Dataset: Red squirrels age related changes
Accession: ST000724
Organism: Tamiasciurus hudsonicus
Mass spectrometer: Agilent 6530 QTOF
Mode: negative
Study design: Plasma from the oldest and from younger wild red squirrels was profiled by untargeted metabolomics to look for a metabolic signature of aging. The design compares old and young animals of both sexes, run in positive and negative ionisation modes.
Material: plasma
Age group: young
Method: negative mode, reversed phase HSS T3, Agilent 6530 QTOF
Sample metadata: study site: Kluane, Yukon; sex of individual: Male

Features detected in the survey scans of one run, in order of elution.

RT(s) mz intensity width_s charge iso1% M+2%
1399 449.179 3.0e3 3 - - -
1399 438.208 2.9e3 4 - - -
1399 355.285 2.7e3 3 - - -
1399 536.372 2.6e3 4 - - -
1399 614.397 2.5e3 4 1 41 -
1399 345.256 2.5e3 4 - - -
1399 721.500 2.4e3 3 1 47 -
1399 445.253 2.1e3 3 - - -
1399 359.296 2.0e3 3 1 35 -
1399 746.515 1.9e3 2 1 66 -
1399 472.206 1.8e3 3 1 41 -
1399 367.237 1.7e3 3 - - -
1399 627.225 1.4e3 3 - - -
1399 483.323 1.3e3 7 1 35 -
1399 439.150 1.2e3 4 - - -
1399 507.224 1.2e3 4 - - -
1399 311.292 3.8e3 3 1 24 -
1399 496.215 2.3e3 3 1 52 -
1399 692.422 2.1e3 3 - - -
1399 587.428 1.3e3 3 1 51 -
1399 613.216 1.2e3 3 - - -
1400 173.959 2.7e3 5 - - -
1401 862.568 4.5e3 6 - - -
1401 348.951 1.3e3 5 - - -
1401 255.232 1.9e3 38 1 25 -
1401 138.897 1.7e3 3 - - -
1401 864.569 1.2e3 20 - - -
1402 650.440 4.1e3 3 1 44 -
1402 477.307 2.2e3 8 - - -
1402 816.540 1.7e3 7 1 58 -
1402 860.566 4.2e3 6 - - -
1402 102.952 2.6e3 11 - - -
1402 134.864 2.6e3 4 - - -
1403 226.976 1.4e3 4 - - -
1403 589.448 2.5e3 4 1 42 -
1404 449.315 1.3e3 9 - - -
1406 335.294 2.0e3 4 - - -
1407 297.279 7.2e3 4 1 25 -
1407 886.568 4.9e3 3 - - -
1407 470.234 2.4e3 3 1 35 -
1407 445.210 1.3e3 3 - - -
1407 423.345 1.3e3 4 - - -
1407 385.309 1.4e3 3 - - -
1408 477.304 2.5e3 23 1 31 -
1408 884.562 1.7e3 4 - - -
1408 842.553 1.3e3 9 - - -
1408 489.215 1.2e3 7 - - -
1408 583.373 2.5e3 3 1 31 -
1408 593.406 1.9e3 3 - - -
1409 561.381 1.7e3 3 - - -
1409 740.494 1.2e3 3 - - -
1410 165.895 1.7e3 17 - - -
1411 638.439 2.8e3 4 1 34 -
1411 716.489 2.3e3 3 1 41 -
1412 323.294 1.2e3 5 - - -
1412 489.222 1.4e3 4 - - -
1413 174.956 5.0e3 85 - - -
1413 355.322 3.4e3 3 1 25 -
1413 134.865 2.6e3 12 - - -
1413 348.945 1.8e3 7 - - -
1414 597.361 3.2e3 3 1 35 51
1414 164.925 1.8e3 38 - - -
1414 184.897 1.4e3 12 - - -
1414 449.312 1.2e3 11 1 42 -
1414 607.391 2.3e3 3 1 40 28
1414 652.457 1.2e3 3 - - -
1416 846.584 3.3e3 4 1 47 23
1416 924.585 2.2e3 3 1 62 51
1416 934.611 2.0e3 4 1 56 -
1416 348.953 1.4e3 6 - - -
1416 497.339 3.5e3 4 1 30 37
1416 462.370 1.5e3 3 - - -
1416 461.364 1.2e3 3 - - -
1416 761.542 1.2e3 4 1 68 34
1417 768.538 2.2e3 4 1 58 63
1417 226.978 1.4e3 70 - - -
1417 778.567 1.4e3 3 - - -
1417 888.596 1.2e3 4 - - -
1417 381.337 1.8e3 4 1 32 -
1417 555.441 1.5e3 10 - - -
1418 130.878 1.3e3 23 - - -
1418 868.570 1.2e3 5 1 59 -
1418 870.584 1.3e3 15 1 68 -
1419 567.386 2.0e3 3 - - -
1419 568.371 1.3e3 5 - - -
1419 577.414 1.2e3 3 1 44 -
1419 482.332 1.3e3 18 - - -
1419 692.488 1.2e3 4 - - -
1420 750.547 3.5e3 2 1 52 -
1420 709.505 3.2e3 4 1 40 43
1420 749.545 3.0e3 4 - - -
1420 629.239 1.8e3 3 - - -
1420 430.192 1.5e3 3 - - -
1420 447.270 1.3e3 3 - - -
1420 411.218 1.3e3 4 - - -
1420 369.255 1.2e3 3 - - -
1420 459.227 5.3e3 4 1 30 40
1420 379.283 4.1e3 3 1 25 -
1420 440.223 3.7e3 4 - - -
1420 449.198 3.7e3 3 1 28 70
1420 498.231 2.3e3 4 - - -
1420 474.222 2.1e3 3 - - -
1420 787.522 2.0e3 4 1 64 26
1420 489.214 1.7e3 13 - - -
1420 615.234 1.4e3 4 - - -
1420 792.539 1.3e3 4 1 49 -
1421 347.271 1.3e3 3 - - -
1421 393.168 1.2e3 17 - - -
1422 134.888 3.6e3 4 - - -
1422 564.400 1.8e3 4 - - -
1422 118.926 1.3e3 24 - - -
1422 316.932 1.2e3 3 - - -
1422 182.900 2.4e3 29 - - -
1422 567.352 2.0e3 3 - - -
1423 136.893 5.1e3 38 - - -
1423 642.425 1.8e3 5 1 51 62
1423 568.361 1.2e3 11 - - -
1423 449.340 1.5e3 3 - - -
1424 513.337 1.4e3 3 - - -
1424 337.155 1.3e3 7 - - -
1424 523.362 1.2e3 3 - - -
1424 845.570 1.2e3 8 - - -
1424 337.311 6.8e3 3 1 25 7
1424 457.230 1.3e3 5 1 34 -
1424 376.924 1.2e3 15 - - -
1425 510.266 2.3e3 4 - - -
1425 957.969 2.2e3 213 - - -
1425 752.541 2.1e3 5 1 63 52
1425 493.352 1.6e3 5 1 28 -
1425 557.457 5.7e3 5 1 46 -
1425 684.406 1.8e3 7 1 62 -
1425 718.506 1.6e3 3 - - -
1426 735.521 7.3e3 4 1 41 37
1426 762.534 6.2e3 3 - - -
1426 772.557 5.5e3 4 1 46 16
1426 764.531 2.7e3 5 - - -
1426 803.508 2.2e3 4 1 51 40
1426 949.512 1.4e3 4 1 51 -
1426 497.341 1.4e3 6 1 33 52
1426 726.551 1.2e3 4 - - -
1426 813.537 6.2e3 4 1 45 15
1426 132.869 3.0e3 49 - - -
1426 881.525 2.6e3 4 1 55 21
1426 840.541 1.3e3 5 1 64 -
1427 653.389 3.5e3 3 1 35 45
1427 509.343 2.2e3 3 1 37 -
1427 906.616 1.9e3 3 1 57 -
1427 844.569 1.8e3 10 - - -
1427 896.585 1.5e3 4 1 62 -
1428 619.289 6.5e3 25 1 35 -
1428 823.538 1.2e3 6 - - -
1428 818.553 4.2e3 4 1 50 17
1428 138.895 2.7e3 29 - - -
1428 481.330 2.5e3 38 1 47 52
1428 833.557 2.1e3 4 1 69 35
1428 755.546 2.0e3 4 - - -
1428 596.292 2.0e3 25 1 29 -
1429 192.928 4.0e3 37 - - -
1429 611.410 2.4e3 4 - - -
1429 348.950 2.0e3 12 - - -
1429 148.930 1.7e3 28 - - -
1429 238.933 1.2e3 14 - - -
1429 750.530 2.5e3 4 1 56 56
1429 621.437 2.3e3 4 1 41 -
1429 184.898 1.5e3 18 - - -
1429 221.906 1.4e3 4 - - -
1430 595.289 5.4e3 26 - - -
1430 760.557 2.3e3 4 1 42 -
1431 148.933 1.6e3 3 - - -
1431 863.543 1.5e3 3 - - -
1432 791.512 2.5e3 4 1 42 49
1432 937.514 1.9e3 4 1 40 -
1432 859.509 1.8e3 6 - - -
1432 822.533 1.5e3 9 1 65 -
1432 763.562 4.7e3 3 1 50 -
1432 869.527 3.5e3 4 - - -
1432 927.484 1.2e3 3 - - -
1433 363.328 1.4e3 4 - - -
1434 134.892 4.1e3 26 - - -
1434 153.868 2.0e3 14 - - -
1434 115.956 1.2e3 37 - - -
1434 165.895 2.9e3 12 - - -
1434 101.024 1.3e3 13 - - -
1434 238.934 1.2e3 4 - - -
1435 110.975 2.4e3 6 - - -
1435 132.941 2.2e3 22 - - -
1435 121.905 1.9e3 13 - - -
1435 215.032 1.8e3 6 - - -
1435 337.157 1.3e3 5 - - -
1435 863.559 1.2e3 8 - - -
1435 798.530 3.2e3 8 1 48 21
1435 134.865 3.1e3 25 - - -
1435 102.951 2.7e3 6 - - -
1435 180.972 2.3e3 36 - - -
1435 306.919 1.2e3 7 - - -
1436 119.908 5.6e3 9 - - -
1436 248.961 5.4e3 47 - - -
1436 170.870 3.3e3 6 - - -
1436 207.836 3.3e3 10 - - -
1436 316.944 2.7e3 2 - - -
1436 351.185 2.0e3 4 - - -
1436 242.943 2.0e3 21 - - -
1436 180.900 1.6e3 5 - - -
1436 384.934 1.5e3 33 - - -
1436 172.868 2.9e3 5 - - -
1436 126.881 1.8e3 5 - - -
1436 209.834 1.5e3 5 - - -
1436 128.880 1.4e3 39 - - -
1436 215.868 1.4e3 6 - - -
1436 487.304 1.3e3 31 1 32 -
1436 125.873 1.2e3 6 - - -
1437 160.841 6.7e3 6 1 9 94
1437 848.545 4.6e3 7 1 57 22
1437 201.889 2.5e3 8 - - -
1437 164.836 2.2e3 6 - - -
1437 203.886 1.6e3 9 - - -
1437 910.505 1.6e3 5 1 48 -
1437 838.524 1.2e3 8 1 61 -
1437 163.898 6.5e3 13 - - -
1437 565.370 4.9e3 3 1 34 46
1437 205.840 3.7e3 10 - - -
1437 842.517 2.1e3 3 1 62 -
1437 838.514 1.3e3 8 1 56 -
1437 833.512 1.2e3 4 - - -
1438 159.946 1.7e3 55 - - -
1438 362.946 5.3e3 9 - - -
1438 786.553 2.1e3 4 1 48 -
1439 764.520 1.7e3 3 - - -
1439 960.519 3.3e3 6 1 55 20
1439 197.807 1.4e3 9 - - -
1439 397.333 1.3e3 4 - - -
1440 814.517 5.8e3 5 1 53 49
1440 882.504 2.2e3 6 1 59 52
1440 759.563 1.4e3 5 1 63 -
1440 950.491 1.6e3 6 1 52 48
1441 376.927 1.8e3 22 1 34 -
1441 221.903 1.4e3 8 - - -
1441 138.895 2.4e3 7 - - -
1441 148.932 1.6e3 8 - - -
1441 164.926 1.4e3 6 - - -
1441 620.292 1.2e3 11 1 42 -
1442 207.923 2.9e3 7 - - -
1442 203.972 2.9e3 9 - - -
1442 352.917 2.2e3 31 - - -
1442 481.331 2.1e3 6 1 47 53
1442 338.908 1.4e3 8 - - -
1442 383.352 3.2e3 3 - - -
1442 348.948 2.7e3 6 - - -
1442 102.946 1.9e3 5 - - -
1442 428.188 1.6e3 7 - - -
1442 184.899 1.5e3 6 - - -
1442 219.953 1.2e3 9 - - -
1443 173.959 6.0e3 31 - - -
1443 898.557 3.3e3 3 1 58 -
1443 363.947 1.9e3 9 - - -
1443 858.516 1.8e3 18 - - -
1443 423.347 1.6e3 4 - - -
1443 936.515 1.4e3 3 - - -
1443 283.264 1.4e3 8 - - -
1443 802.547 2.6e3 8 - - -
1443 854.557 2.4e3 3 1 48 -
1443 792.518 1.6e3 3 1 41 -
1444 873.513 2.4e3 7 - - -
1444 951.526 2.2e3 7 - - -
1444 883.541 6.2e3 6 - - -
1444 805.526 5.4e3 6 1 44 -
1444 820.563 1.9e3 6 - - -
1444 945.512 1.7e3 6 1 54 21
1445 580.494 2.2e3 3 1 44 -
1445 836.542 1.4e3 5 - - -
1445 833.516 4.1e3 7 1 58 23
1445 687.546 2.5e3 5 1 46 -
1445 820.571 1.8e3 5 1 69 -
1445 895.500 1.5e3 4 1 54 54
1446 744.553 1.4e3 6 - - -
1446 507.274 2.1e3 12 - - -
1447 877.531 2.9e3 7 1 65 -
1447 653.583 2.9e3 3 1 41 -
1447 807.528 2.1e3 6 1 53 23
1447 610.505 2.1e3 3 1 42 17
1447 643.555 1.8e3 3 1 45 39
1447 786.509 1.7e3 4 1 80 -
1448 942.544 2.5e3 3 1 55 23
1448 864.537 2.0e3 3 1 51 51
1448 163.897 3.4e3 5 - - -
1448 165.896 1.3e3 4 - - -
1449 163.898 2.9e3 5 - - -
1449 119.908 2.5e3 4 - - -
1449 348.945 2.3e3 5 - - -
1449 880.533 1.5e3 4 1 65 37
1449 746.578 1.2e3 3 - - -
1449 986.534 4.9e3 3 1 47 20
1449 600.520 4.9e3 4 1 40 -
1449 590.489 2.2e3 3 - - -
1449 180.972 1.6e3 19 - - -
1449 976.500 1.3e3 4 1 69 -
1450 908.520 3.2e3 3 1 61 45
1450 980.517 1.5e3 4 - - -
1450 856.533 1.9e3 4 - - -
1450 778.516 1.8e3 6 1 48 56
1450 102.946 1.2e3 5 - - -
1451 595.378 2.3e3 5 1 36 46
1451 778.521 1.7e3 6 1 51 60
1451 598.506 1.7e3 4 - - -
1452 407.314 6.0e3 3 1 33 -
1452 568.495 3.1e3 4 1 41 -
1452 512.282 1.9e3 5 1 45 -
1452 468.255 3.6e3 4 1 40 -
1453 790.525 6.6e3 7 1 46 37
1453 982.747 2.3e3 6 1 71 -
1453 712.494 5.8e3 3 1 45 17
1453 685.531 1.2e3 3 - - -
1454 806.498 1.8e3 3 - - -
1454 886.529 2.5e3 5 - - -
1455 868.536 5.6e3 7 1 52 17
1455 974.493 1.2e3 9 - - -
1455 841.564 2.6e3 4 1 60 29
1456 962.536 4.6e3 7 1 55 18
1456 884.522 3.3e3 7 - - -
1456 956.517 1.6e3 9 1 63 27
1456 226.978 1.5e3 59 - - -
1456 936.520 1.5e3 6 - - -
1456 887.535 1.3e3 7 - - -
1456 362.946 4.5e3 8 1 31 14
1456 231.931 4.2e3 11 - - -
1456 218.953 3.3e3 19 - - -
1456 952.509 1.5e3 6 - - -
1456 171.946 1.5e3 15 - - -
1456 134.892 1.5e3 4 - - -
1456 121.904 1.2e3 5 - - -
1457 365.343 6.7e3 3 1 30 -
1457 838.562 3.3e3 4 1 50 -
1457 538.298 3.3e3 4 1 44 -
1457 348.947 2.3e3 9 - - -
1457 207.923 1.5e3 5 - - -
1457 376.927 1.3e3 10 1 41 -
1457 148.931 1.1e3 7 - - -
1457 163.898 4.4e3 7 - - -
1457 766.523 3.2e3 4 1 42 42
1457 844.535 3.1e3 4 1 58 -
1457 119.908 2.9e3 6 - - -
1457 165.895 1.6e3 5 - - -
1457 912.510 1.5e3 8 1 71 -
1457 102.945 1.5e3 5 - - -
1457 164.925 1.5e3 10 - - -
1457 428.188 1.2e3 6 1 40 -
1458 807.532 1.3e3 4 - - -
1458 953.526 1.2e3 3 - - -
1458 817.554 6.9e3 3 - - -
1458 102.953 1.4e3 5 - - -
1458 882.546 1.2e3 5 1 61 -
1459 814.560 6.4e3 6 1 52 -
1459 739.545 4.7e3 3 - - -
1459 661.529 1.2e3 4 1 35 -
1459 804.541 1.2e3 6 - - -
1459 741.545 1.5e3 5 1 72 -
1461 986.535 3.6e3 5 1 57 24
1461 908.520 2.6e3 5 1 57 59
1461 134.866 2.5e3 15 - - -
1461 980.514 1.5e3 6 1 55 31
1461 348.952 1.5e3 4 - - -
1461 900.571 1.4e3 8 - - -
1461 936.509 1.2e3 4 1 72 36
1461 831.511 1.5e3 3 - - -
1461 944.559 1.2e3 4 1 74 -
1462 751.555 2.3e3 2 - - -
1462 171.944 1.3e3 5 - - -
1462 866.548 1.3e3 4 - - -
1462 698.912 2.0e3 15 - - -
1462 854.574 2.0e3 3 1 37 17
1463 853.577 6.8e3 6 1 35 11
1463 704.519 1.4e3 6 - - -
1463 770.514 7.3e3 5 1 47 15
1463 704.526 1.7e3 4 1 51 -
1463 624.520 1.3e3 4 - - -
1463 136.862 1.2e3 21 - - -
1465 708.497 3.8e3 4 1 41 -
1465 964.739 1.2e3 9 1 59 42
1466 886.440 2.1e3 2 - - -
1467 734.513 3.4e3 4 1 49 21
1468 619.427 2.1e3 4 1 39 -
1468 862.443 2.0e3 3 - - -
1468 333.209 1.3e3 4 - - -
1469 305.180 1.9e3 4 - - -
1469 773.558 1.7e3 2 - - -
1469 782.497 1.9e3 4 1 44 -
1469 609.397 1.9e3 4 1 39 51
1469 888.525 1.7e3 5 1 56 -
1469 752.526 1.6e3 4 - - -
1470 572.483 5.5e3 4 1 42 36
1470 726.513 1.6e3 5 1 48 -
1470 814.562 2.5e3 4 1 54 -
1470 102.941 1.8e3 9 - - -
1470 932.522 1.2e3 6 1 45 -
1471 231.931 2.2e3 11 - - -
1471 938.530 2.1e3 5 1 60 28
1471 894.549 1.5e3 4 - - -
1471 171.945 1.3e3 5 - - -
1471 836.581 2.5e3 4 1 51 16
1471 477.305 2.1e3 21 1 42 -
